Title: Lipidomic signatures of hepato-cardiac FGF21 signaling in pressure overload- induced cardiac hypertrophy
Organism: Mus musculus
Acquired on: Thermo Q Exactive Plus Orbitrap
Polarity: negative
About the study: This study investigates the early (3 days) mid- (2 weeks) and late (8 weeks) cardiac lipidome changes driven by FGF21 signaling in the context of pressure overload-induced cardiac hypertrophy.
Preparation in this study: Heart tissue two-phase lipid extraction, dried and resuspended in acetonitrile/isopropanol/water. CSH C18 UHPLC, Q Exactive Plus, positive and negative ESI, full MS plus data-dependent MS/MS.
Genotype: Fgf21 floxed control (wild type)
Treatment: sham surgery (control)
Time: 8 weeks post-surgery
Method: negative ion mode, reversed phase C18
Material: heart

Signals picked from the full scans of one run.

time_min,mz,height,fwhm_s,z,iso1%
9.43,257.0051,6.5e4,56,-,-
9.45,465.0182,8.4e4,40,-,-
9.45,709.6472,7.8e4,23,-,-
9.45,897.5988,7.2e4,8,-,-
9.45,840.6232,6.4e4,7,-,-
9.46,815.6296,4.1e5,14,1,49
9.46,211.8485,9.8e4,17,-,-
9.46,657.0573,6.9e4,10,-,-
9.49,178.8577,3.0e5,4,-,-
9.49,176.8581,1.5e5,13,-,-
9.49,839.6003,1.5e5,13,-,-
9.49,925.4782,1.2e5,20,-,-
9.49,208.8483,1.1e5,4,-,-
9.49,659.0362,6.1e4,15,-,-
9.49,1487.0876,6.1e4,5,-,-
9.50,210.8478,1.8e5,10,-,-
9.50,918.4214,1.7e5,7,1,71
9.50,914.4220,1.2e5,7,-,-
9.50,922.4236,9.5e4,10,-,-
9.50,363.0294,7.8e4,9,-,-
9.50,212.8449,7.1e4,7,-,-
9.50,176.8577,6.1e4,16,-,-
9.50,701.5841,6.1e4,12,-,-
9.52,625.0500,7.9e4,25,-,-
9.53,838.5970,3.5e5,14,-,-
9.53,214.8508,1.4e5,19,-,-
9.53,917.4209,1.4e5,9,-,-
9.53,231.9313,6.5e4,15,-,-
9.53,173.0808,6.1e4,60,-,-
9.55,309.1745,1.1e5,22,-,-
9.56,327.2332,1.1e5,5,-,-
9.56,1143.8501,9.4e4,27,-,-
9.56,859.6177,8.7e4,12,-,-
9.56,579.0279,7.3e4,10,-,-
9.56,379.0221,6.7e4,11,-,-
9.57,293.1797,8.7e4,30,-,-
9.57,541.0510,6.0e4,5,-,-
9.57,202.9928,6.0e4,4,-,-
9.58,766.5894,1.3e5,14,-,-
9.58,184.8575,7.4e4,16,-,-
9.59,877.4773,3.8e5,9,1,29
9.59,775.2534,1.0e5,8,-,-
9.59,187.0966,7.9e4,53,-,-
9.59,353.2011,6.6e4,140,-,-
9.59,381.0198,6.6e4,23,-,-
9.61,872.4763,4.2e5,11,1,49
9.61,922.4762,3.0e5,14,-,-
9.61,842.5331,2.6e5,16,1,56
9.61,1326.0722,1.9e5,6,1,100
9.61,850.4697,1.1e5,9,-,-
9.61,623.0168,7.9e4,6,-,-
9.61,587.0358,6.6e4,11,-,-
9.62,900.4864,1.5e5,6,1,71
9.62,419.2576,8.5e4,41,-,-
9.62,550.5116,7.8e4,6,-,-
9.62,557.0255,7.2e4,42,-,-
9.62,313.1651,6.7e4,50,-,-
9.62,297.2438,6.4e4,26,-,-
9.62,619.0420,6.2e4,18,-,-
9.63,780.5547,3.7e5,10,1,62
9.63,159.9744,2.8e5,308,-,-
9.63,550.5211,1.8e5,9,1,35
9.63,726.4017,1.3e5,7,-,-
9.63,586.4977,1.2e5,9,-,-
9.63,725.4018,1.2e5,9,-,-
9.63,650.4468,1.1e5,8,-,-
9.63,463.0226,6.5e4,47,-,-
9.63,539.0348,6.0e4,11,-,-
9.65,1027.8668,3.5e5,18,1,65
9.65,725.6424,3.0e5,22,1,58
9.65,711.5070,2.8e5,9,1,28
9.65,210.8479,2.4e5,7,-,-
9.65,206.8500,1.6e5,10,-,-
9.65,1142.8475,1.4e5,42,-,-
9.65,180.8549,1.2e5,14,-,-
9.65,214.8457,1.1e5,16,-,-
9.65,1007.8981,9.1e4,8,-,-
9.65,593.0439,6.9e4,31,-,-
9.66,178.8577,3.8e5,14,-,-
9.66,581.5269,3.8e5,57,1,45
9.66,729.6163,3.4e5,21,1,58
9.66,212.8487,2.7e5,20,-,-
9.66,904.4815,2.4e5,8,1,71
9.66,325.1809,1.5e5,188,-,-
9.66,701.5844,8.5e4,6,-,-
9.66,537.0388,7.8e4,4,-,-
9.66,289.0118,7.3e4,54,-,-
9.66,473.0052,7.0e4,18,-,-
9.66,840.6242,6.8e4,18,-,-
9.66,495.0285,6.7e4,4,-,-
9.66,319.0026,6.5e4,43,-,-
9.66,453.0182,6.5e4,40,-,-
9.66,611.0344,6.3e4,72,-,-
9.66,655.0601,6.3e4,4,-,-
9.68,177.8589,3.8e5,19,-,-
9.68,174.8598,3.2e5,19,-,-
9.68,473.2829,2.4e5,27,1,40
9.68,179.8590,2.3e5,19,-,-
9.68,209.8491,1.7e5,20,-,-
9.68,176.8583,1.4e5,7,-,-
